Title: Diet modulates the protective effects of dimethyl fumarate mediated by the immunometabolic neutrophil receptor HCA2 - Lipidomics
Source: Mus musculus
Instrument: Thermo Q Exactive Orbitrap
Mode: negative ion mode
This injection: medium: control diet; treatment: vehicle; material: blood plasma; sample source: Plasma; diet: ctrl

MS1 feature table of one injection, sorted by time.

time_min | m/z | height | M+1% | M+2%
32.54 | 714.4577 | 1.7e5 | - | -
32.54 | 762.4902 | 4.4e4 | 39 | -
32.83 | 668.3657 | 6.0e4 | - | -
32.85 | 935.8451 | 3.8e4 | - | -
33.19 | 756.5047 | 4.0e4 | - | -
33.21 | 734.4584 | 5.1e4 | - | -
33.21 | 718.4809 | 4.0e4 | - | -
33.23 | 867.8570 | 4.0e4 | - | -
33.25 | 676.3973 | 2.4e5 | 43 | -
33.25 | 816.5540 | 5.7e4 | - | -
33.28 | 704.4287 | 1.8e5 | - | -
33.28 | 679.3975 | 4.3e4 | - | -
33.34 | 678.3947 | 9.7e4 | - | -
33.34 | 728.5097 | 6.4e4 | - | -
33.46 | 657.8669 | 4.9e4 | - | -
33.55 | 638.3370 | 4.4e4 | - | -
33.57 | 658.3949 | 1.4e5 | - | -
33.57 | 1665.9589 | 3.5e4 | - | -
33.66 | 672.4464 | 4.9e4 | 37 | -
33.66 | 789.5258 | 4.1e4 | 80 | -
33.77 | 634.8890 | 4.1e4 | - | -
33.79 | 566.9011 | 4.0e4 | - | -
33.92 | 756.5411 | 4.6e4 | - | -
33.97 | 715.4606 | 7.9e4 | - | -
34.15 | 1565.9626 | 2.8e5 | - | -
34.15 | 1465.9705 | 2.7e5 | - | -
34.15 | 1365.9767 | 1.8e5 | - | -
34.15 | 1265.9837 | 1.0e5 | - | -
34.17 | 575.8642 | 4.7e4 | - | -
34.43 | 438.0988 | 8.7e4 | - | -
34.43 | 690.4493 | 5.3e4 | - | -
34.67 | 659.3981 | 6.2e4 | - | -
34.70 | 732.4602 | 1.3e5 | - | -
34.72 | 742.4893 | 1.2e5 | - | -
34.74 | 1037.8265 | 3.6e4 | - | -
34.84 | 502.8454 | 4.2e4 | - | -
34.84 | 599.8817 | 3.7e4 | - | -
35.10 | 935.8450 | 4.4e4 | - | -
35.12 | 648.3660 | 1.5e5 | - | -
35.12 | 761.4943 | 5.2e4 | - | -
35.30 | 700.4784 | 7.5e4 | - | -
35.35 | 556.8167 | 3.9e4 | - | -
35.37 | 672.4117 | 3.6e4 | - | -
35.43 | 728.4736 | 4.3e4 | - | -
35.48 | 686.4262 | 2.3e5 | - | -
35.48 | 760.4914 | 9.5e4 | - | -
35.48 | 771.5234 | 6.2e4 | - | -
35.48 | 701.4813 | 4.6e4 | - | -
35.48 | 855.6174 | 3.5e4 | - | -
35.58 | 571.8505 | 2.1e5 | 20 | -
35.58 | 352.8538 | 1.8e5 | - | -
35.58 | 366.8694 | 1.4e5 | - | -
35.58 | 557.8346 | 1.2e5 | - | -
35.58 | 585.8659 | 1.1e5 | - | -
35.58 | 420.8415 | 9.9e4 | - | -
35.58 | 434.8570 | 7.8e4 | - | -
35.58 | 567.8560 | 6.6e4 | - | -
35.58 | 366.9058 | 6.6e4 | - | -
35.58 | 551.7853 | 6.1e4 | - | -
35.58 | 553.8400 | 5.5e4 | - | -
35.58 | 670.7320 | 5.1e4 | - | -
35.58 | 624.8045 | 5.0e4 | - | -
35.58 | 684.7475 | 4.7e4 | - | -
35.58 | 569.8549 | 4.3e4 | - | -
35.58 | 688.7415 | 4.0e4 | - | -
35.58 | 707.8243 | 4.0e4 | - | -
35.58 | 599.8811 | 3.7e4 | - | -
35.58 | 581.8714 | 3.6e4 | - | -
35.82 | 687.4291 | 1.0e5 | - | -
35.82 | 705.4317 | 8.5e4 | - | -
35.82 | 649.3689 | 6.1e4 | - | -
35.82 | 826.5835 | 6.1e4 | - | -
35.82 | 687.7606 | 4.3e4 | - | -
35.82 | 784.5725 | 3.7e4 | 55 | -
36.04 | 978.7600 | 3.9e4 | - | -
36.36 | 755.7475 | 4.0e4 | - | -
36.38 | 725.8532 | 4.9e4 | - | -
36.40 | 428.0698 | 5.9e4 | - | -
36.43 | 779.8273 | 5.8e4 | - | -
36.54 | 743.4922 | 6.6e4 | - | -
36.56 | 788.5225 | 7.2e4 | - | -
36.56 | 798.5517 | 6.8e4 | - | -
36.65 | 674.7258 | 4.6e4 | - | -
36.65 | 488.8291 | 4.2e4 | - | -
36.67 | 711.8399 | 6.2e4 | - | -
36.67 | 503.8824 | 4.1e4 | - | -
36.69 | 956.8687 | 1.1e5 | - | -
36.69 | 643.8521 | 8.0e4 | - | -
36.69 | 1364.7945 | 4.6e4 | - | -
36.69 | 1228.8170 | 4.4e4 | - | -
36.74 | 874.8640 | 6.4e5 | 14 | -
36.74 | 1132.7982 | 5.8e5 | 26 | -
36.74 | 942.8516 | 5.8e5 | 15 | -
36.74 | 534.9258 | 5.5e5 | 8 | -
36.74 | 1010.8392 | 5.2e5 | - | -
36.74 | 452.9227 | 5.1e5 | - | -
36.74 | 1200.7856 | 4.6e5 | 26 | 11
36.74 | 1037.8248 | 4.3e5 | 20 | -
36.74 | 1078.8265 | 4.2e5 | - | -
36.74 | 1146.8145 | 3.7e5 | 18 | -
36.74 | 1268.7707 | 3.7e5 | 35 | -
36.74 | 1214.8013 | 3.6e5 | 28 | -
36.74 | 1003.8314 | 3.2e5 | - | -
36.74 | 1336.7577 | 3.2e5 | - | -
36.74 | 894.8410 | 3.2e5 | - | -
36.74 | 969.8371 | 3.0e5 | - | -
36.74 | 1282.7862 | 2.8e5 | 23 | -
36.74 | 1105.8118 | 2.7e5 | - | -
36.74 | 1350.7738 | 2.6e5 | 50 | -
36.74 | 1071.8177 | 2.6e5 | - | -
36.74 | 1418.7619 | 2.5e5 | - | -
36.74 | 1030.8167 | 2.5e5 | - | -
36.74 | 1275.7797 | 2.5e5 | - | -
36.74 | 962.8294 | 2.4e5 | - | -
36.74 | 833.8618 | 2.3e5 | - | -
36.74 | 1404.7475 | 2.0e5 | 32 | -
36.74 | 1472.7343 | 2.0e5 | - | -
36.74 | 826.8547 | 2.0e5 | - | -
36.74 | 1139.8064 | 1.9e5 | - | -
36.74 | 765.8746 | 1.9e5 | - | -
36.74 | 384.9353 | 1.9e5 | - | -
36.74 | 799.8687 | 1.9e5 | - | -
36.74 | 901.8501 | 1.9e5 | - | -
36.74 | 758.8668 | 1.9e5 | - | -
36.74 | 888.8803 | 1.7e5 | - | -
36.74 | 867.8565 | 1.6e5 | - | -
36.74 | 752.9041 | 1.6e5 | - | -
36.74 | 820.8919 | 1.5e5 | - | -
36.74 | 466.9385 | 1.5e5 | - | -
36.74 | 1112.8190 | 1.4e5 | - | -
36.74 | 997.3224 | 1.4e5 | 106 | -
36.74 | 616.9300 | 1.3e5 | - | -
36.74 | 1031.3159 | 1.3e5 | - | -
36.74 | 1024.8575 | 1.3e5 | - | -
36.74 | 684.9178 | 1.3e5 | - | -
36.74 | 1486.7484 | 1.3e5 | 61 | -
36.74 | 1044.8333 | 1.3e5 | - | -
36.74 | 731.8808 | 1.3e5 | - | -
36.74 | 976.8447 | 1.2e5 | - | -
36.74 | 690.8793 | 1.2e5 | - | -
36.74 | 697.8865 | 1.2e5 | - | -
36.74 | 840.8696 | 1.2e5 | - | -
36.74 | 908.8587 | 1.1e5 | - | -
36.74 | 1092.8444 | 1.1e5 | - | -
36.74 | 1540.7213 | 1.0e5 | - | -
36.74 | 1296.8024 | 8.7e4 | - | -
36.74 | 548.9418 | 7.8e4 | - | -
36.74 | 1555.7339 | 7.7e4 | - | -
36.74 | 772.8834 | 7.4e4 | - | -
36.74 | 537.7689 | 7.4e4 | - | -
36.74 | 1106.7998 | 7.3e4 | - | -
36.74 | 740.8477 | 7.2e4 | - | -
36.74 | 605.7569 | 6.9e4 | - | -
36.74 | 970.8287 | 6.8e4 | - | -
36.74 | 619.7728 | 6.4e4 | - | -
36.74 | 1160.8310 | 6.4e4 | - | -
36.74 | 672.8598 | 5.8e4 | - | -
36.74 | 606.0394 | 5.3e4 | - | -
36.74 | 1205.7795 | 5.1e4 | - | -
36.74 | 398.9507 | 4.8e4 | - | -
36.74 | 668.8414 | 4.5e4 | - | -
36.74 | 604.8722 | 4.2e4 | - | -
36.74 | 1437.7384 | 4.1e4 | - | -
36.74 | 804.8176 | 4.1e4 | - | -
36.74 | 459.0021 | 3.9e4 | - | -
36.79 | 329.0305 | 3.7e5 | - | -
36.79 | 351.0123 | 2.2e5 | - | -
36.79 | 419.0001 | 1.2e5 | - | -
36.79 | 766.8618 | 1.0e5 | - | -
36.79 | 834.8501 | 7.9e4 | - | -
36.79 | 902.8409 | 7.1e4 | - | -
36.79 | 848.8663 | 5.1e4 | - | -
36.79 | 850.9031 | 4.7e4 | - | -
36.79 | 916.8533 | 4.5e4 | - | -
36.82 | 630.8871 | 8.7e4 | - | -
36.82 | 698.8747 | 8.3e4 | - | -
36.82 | 560.9034 | 8.0e4 | - | -
36.82 | 918.8906 | 4.3e4 | - | -
36.85 | 383.9827 | 1.7e5 | - | -
36.85 | 458.0018 | 1.5e5 | - | -
36.85 | 532.0200 | 1.2e5 | 32 | -
36.87 | 514.8013 | 9.7e4 | - | -
36.87 | 528.8169 | 4.2e4 | - | -
36.87 | 502.7808 | 4.1e4 | - | -
36.89 | 887.8978 | 4.1e4 | - | -
36.89 | 683.9348 | 3.9e4 | - | -
36.89 | 1023.8733 | 3.9e4 | - | -
36.89 | 955.8855 | 3.9e4 | - | -
36.91 | 512.8010 | 8.4e4 | - | -
36.91 | 465.7878 | 6.9e4 | - | -
36.91 | 479.8038 | 5.8e4 | - | -
36.91 | 819.9107 | 4.0e4 | - | -
36.91 | 300.0060 | 3.8e4 | - | -
36.93 | 469.7823 | 2.0e5 | - | -
36.93 | 483.7981 | 1.7e5 | - | -
36.93 | 500.7858 | 1.1e5 | - | -
36.93 | 498.7855 | 9.5e4 | - | -
36.93 | 674.7268 | 8.4e4 | - | -
36.93 | 497.8139 | 7.1e4 | - | -
36.93 | 660.7113 | 5.8e4 | - | -
36.93 | 413.7926 | 5.4e4 | - | -
36.93 | 483.8343 | 4.5e4 | - | -
36.93 | 427.8080 | 3.8e4 | - | -
36.93 | 467.7870 | 3.7e4 | - | -
36.93 | 670.7331 | 3.6e4 | - | -
36.93 | 751.9222 | 3.6e4 | - | -
36.96 | 547.9598 | 4.6e4 | - | -
36.96 | 650.8716 | 4.5e4 | - | -
36.96 | 718.8593 | 4.1e4 | - | -
37.61 | 483.7994 | 4.3e4 | - | -
37.61 | 469.7836 | 3.7e4 | - | -
37.85 | 469.7828 | 6.6e4 | - | -
37.85 | 483.7987 | 6.6e4 | - | -
37.85 | 465.7884 | 3.9e4 | - | -
